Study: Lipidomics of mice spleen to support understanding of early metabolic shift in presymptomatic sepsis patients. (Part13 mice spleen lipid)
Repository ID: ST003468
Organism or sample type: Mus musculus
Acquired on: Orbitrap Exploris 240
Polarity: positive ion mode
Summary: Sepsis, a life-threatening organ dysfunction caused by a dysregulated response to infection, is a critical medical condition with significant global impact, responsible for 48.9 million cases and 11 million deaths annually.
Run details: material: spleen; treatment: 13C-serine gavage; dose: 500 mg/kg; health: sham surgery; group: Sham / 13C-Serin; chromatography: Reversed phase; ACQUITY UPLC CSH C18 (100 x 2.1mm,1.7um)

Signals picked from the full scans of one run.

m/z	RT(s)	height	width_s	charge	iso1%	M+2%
578.127	325	2.1e5	4	-	-	-
690.268	325	1.9e5	7	-	-	-
935.128	325	1.9e5	5	1	71	-
650.471	325	1.6e5	6	-	-	-
704.779	325	1.6e5	10	-	-	-
554.176	325	1.6e5	17	-	-	-
202.078	326	1.6e6	7	1	11	-
684.454	326	1.0e6	5	1	63	12
704.522	326	9.7e5	11	1	35	-
355.070	326	7.6e5	6	1	39	18
940.229	326	6.6e5	5	1	72	75
691.171	326	5.7e5	5	1	65	41
671.183	326	5.2e5	5	1	57	-
968.261	326	4.9e5	5	1	80	69
726.304	326	4.8e5	5	1	62	54
611.364	326	4.5e5	5	1	55	-
203.086	326	3.8e5	5	-	-	-
711.268	326	2.6e5	6	-	-	-
675.199	326	2.4e5	3	-	-	-
304.300	326	2.4e5	76	-	-	-
805.265	326	1.6e5	5	-	-	-
513.322	326	1.6e5	8	-	-	-
656.424	326	2.4e5	4	-	-	-
684.257	326	2.0e5	5	1	53	-
804.266	326	1.8e5	9	-	-	-
745.261	326	1.8e5	12	-	-	-
716.229	327	9.3e5	5	1	63	47
914.346	327	2.0e5	4	-	-	-
744.261	327	1.8e5	35	-	-	-
728.523	328	1.9e5	8	-	-	-
449.360	328	1.9e5	5	1	31	-
427.378	329	1.9e5	5	-	-	-
837.620	330	5.4e5	7	1	49	22
419.314	330	2.8e5	8	2	46	-
672.454	331	2.0e5	6	1	45	-
752.535	331	1.8e5	5	-	-	-
876.560	332	1.8e6	5	1	51	18
859.533	332	4.8e5	5	1	49	20
834.528	332	3.9e5	9	1	62	-
599.503	332	3.0e5	5	1	41	-
881.515	332	2.8e5	6	1	54	18
897.481	332	1.7e5	7	1	53	-
754.538	332	1.4e6	7	1	52	15
804.226	332	1.0e6	5	1	72	50
818.242	332	9.1e5	5	1	68	60
783.110	333	6.1e5	5	1	73	63
767.135	333	5.8e5	5	1	75	59
745.154	333	3.5e5	6	1	75	56
517.903	334	1.5e6	5	2	63	-
1034.798	334	4.0e5	5	1	72	22
345.604	334	1.7e5	6	3	85	-
788.269	338	3.2e5	5	1	73	51
650.470	338	2.2e5	7	1	51	-
940.228	340	9.6e5	7	1	92	90
912.197	340	2.1e6	7	1	85	79
612.200	341	1.5e6	7	1	57	42
968.260	341	1.1e6	7	1	84	81
954.244	341	3.8e5	6	1	84	68
933.127	341	2.4e5	7	1	88	74
877.160	341	1.9e5	6	-	-	-
902.575	342	1.6e6	7	1	57	18
885.549	342	3.3e5	6	1	51	21
907.531	342	2.5e5	7	1	57	26
698.499	342	1.7e6	5	1	47	12
726.531	342	6.2e5	6	1	46	-
740.547	342	3.9e5	5	1	41	-
625.520	342	2.3e5	6	1	38	-
681.471	342	1.9e5	4	1	35	-
762.507	343	3.7e5	7	1	55	18
852.557	343	2.9e5	7	1	54	-
784.513	344	1.5e6	7	1	51	19
795.439	344	1.8e5	5	-	-	-
812.523	344	4.7e5	6	1	62	24
787.523	344	2.7e5	7	1	37	-
764.179	344	2.6e5	6	1	59	-
476.306	344	1.8e5	75	-	-	-
714.214	345	9.4e5	5	1	71	48
832.576	345	8.2e5	11	1	23	-
865.232	345	6.3e5	5	1	76	47
790.212	345	1.9e5	5	-	-	-
864.231	346	6.7e5	5	-	-	-
879.248	346	1.9e5	5	1	57	-
801.161	346	2.9e5	6	1	52	64
878.248	347	1.7e5	5	-	-	-
686.470	348	3.2e5	9	1	49	-
669.156	348	1.7e5	9	-	-	-
613.380	348	1.6e5	10	1	45	-
804.553	349	2.3e5	8	1	51	-
918.148	350	2.1e5	7	-	-	-
878.161	350	1.7e5	6	-	-	-
968.260	350	1.9e6	7	1	90	83
940.228	350	1.5e6	6	1	89	78
934.128	350	3.2e5	6	1	89	59
919.149	350	2.6e5	6	1	48	27
858.482	350	2.5e5	8	1	62	30
917.145	350	2.2e5	6	-	-	-
788.269	350	1.9e5	7	1	64	-
954.244	351	5.2e5	7	1	94	83
933.127	351	3.3e5	7	-	-	-
879.159	351	1.7e5	6	-	-	-
689.559	352	9.6e5	7	1	46	13
790.575	352	2.0e5	10	1	60	-
228.105	352	1.7e5	74	-	-	-
877.160	352	1.6e5	7	-	-	-
654.247	352	2.1e6	5	1	60	47
445.120	352	5.8e5	6	1	41	28
914.545	352	3.2e5	8	1	70	-
647.145	352	2.5e5	6	-	-	-
668.263	352	2.4e5	5	1	58	-
525.046	352	2.4e5	7	3	74	-
371.101	353	1.7e6	6	1	28	17
856.585	353	5.7e5	7	-	-	-
355.070	353	2.7e5	7	1	35	-
878.575	354	3.1e5	7	1	62	21
787.065	354	2.0e5	7	2	103	-
648.146	354	1.9e5	5	-	-	-
810.528	354	6.0e5	11	1	51	-
417.330	354	2.2e5	5	1	24	-
368.389	355	3.6e5	6	1	28	-
1034.798	356	1.8e5	7	1	66	-
517.902	356	4.9e5	7	2	57	-
792.553	356	1.6e5	7	1	42	-
760.512	357	5.0e5	7	1	51	-
804.226	358	3.7e5	6	1	70	68
818.240	358	2.4e5	6	1	78	58
790.212	358	7.8e5	7	1	72	66
783.110	358	3.3e5	6	1	69	60
745.154	358	1.6e5	6	-	-	-
778.536	359	1.6e5	9	1	52	-
593.158	360	1.8e6	5	1	52	36
670.242	360	5.0e5	8	1	59	48
972.164	363	1.9e5	7	1	78	72
788.522	365	1.7e6	10	-	-	-
731.245	365	3.0e5	3	-	-	-
786.528	365	2.1e5	4	-	-	-
685.187	365	2.1e6	5	-	-	-
686.186	365	1.9e6	4	-	-	-
595.136	365	1.3e6	5	1	58	43
828.552	365	6.5e5	6	1	51	-
732.244	365	2.3e5	3	-	-	-
687.185	366	1.6e6	5	1	39	-
723.142	366	7.6e5	6	1	46	50
526.431	366	2.5e5	76	-	-	-
789.526	367	8.9e5	11	-	-	-
738.508	368	7.6e5	6	-	-	-
223.064	368	7.4e5	8	-	-	-
877.261	369	1.8e6	7	-	-	-
225.043	369	1.2e6	6	-	-	-
308.026	369	9.5e5	6	-	-	-
213.065	369	7.7e5	6	-	-	-
891.277	369	1.9e6	6	-	-	-
445.120	369	1.2e6	5	-	-	-
227.450	369	8.4e5	6	-	-	-
851.634	369	7.7e5	9	-	-	-
212.559	369	6.9e5	8	-	-	-
835.229	369	6.4e5	8	-	-	-
446.120	369	6.2e5	6	-	-	-
857.202	370	1.5e6	6	1	72	-
268.978	370	1.4e6	6	-	-	-
212.816	370	9.0e5	6	-	-	-
429.089	370	8.6e5	5	-	-	-
212.810	370	7.0e5	6	-	-	-
213.060	370	4.7e5	6	-	-	-
371.101	371	1.5e6	6	-	-	-
866.265	371	1.3e6	6	1	71	-
285.010	371	1.3e6	6	-	-	-
212.566	371	1.1e6	6	-	-	-
832.585	371	1.2e6	7	1	67	-
843.593	373	3.4e5	5	-	-	-
300.145	374	4.2e5	115	-	-	-
564.251	374	9.5e5	6	-	-	-
350.893	374	2.2e5	16	-	-	-
519.139	375	6.8e5	8	1	47	-
609.189	375	4.5e5	5	1	63	-
566.250	375	2.3e5	3	-	-	-
770.064	375	1.8e5	11	-	-	-
376.295	376	4.4e5	5	2	49	-
582.473	376	1.7e6	7	1	41	12
751.583	376	8.9e5	5	1	46	-
707.169	378	1.2e6	7	1	64	46
579.106	378	4.0e5	7	1	55	35
759.278	378	3.9e5	5	1	66	31
728.231	378	2.6e5	6	-	-	-
521.137	378	2.6e5	5	-	-	-
611.188	378	2.0e5	5	-	-	-
475.003	378	2.0e5	5	-	-	-
563.074	378	4.8e5	6	1	51	57
758.276	378	4.3e5	6	-	-	-
724.514	380	3.3e5	5	1	55	-
716.229	380	3.1e5	6	1	60	40
970.258	380	2.2e5	7	1	68	47
864.228	380	9.8e5	6	1	80	60
739.525	380	4.1e5	5	-	-	-
941.230	380	3.5e5	5	1	79	-
940.229	380	3.1e5	6	-	-	-
968.260	380	3.0e5	7	-	-	-
890.575	380	1.8e5	6	1	70	-
740.547	381	1.3e6	5	1	44	17
681.472	381	9.4e5	6	1	47	12
912.197	381	8.2e5	7	1	88	92
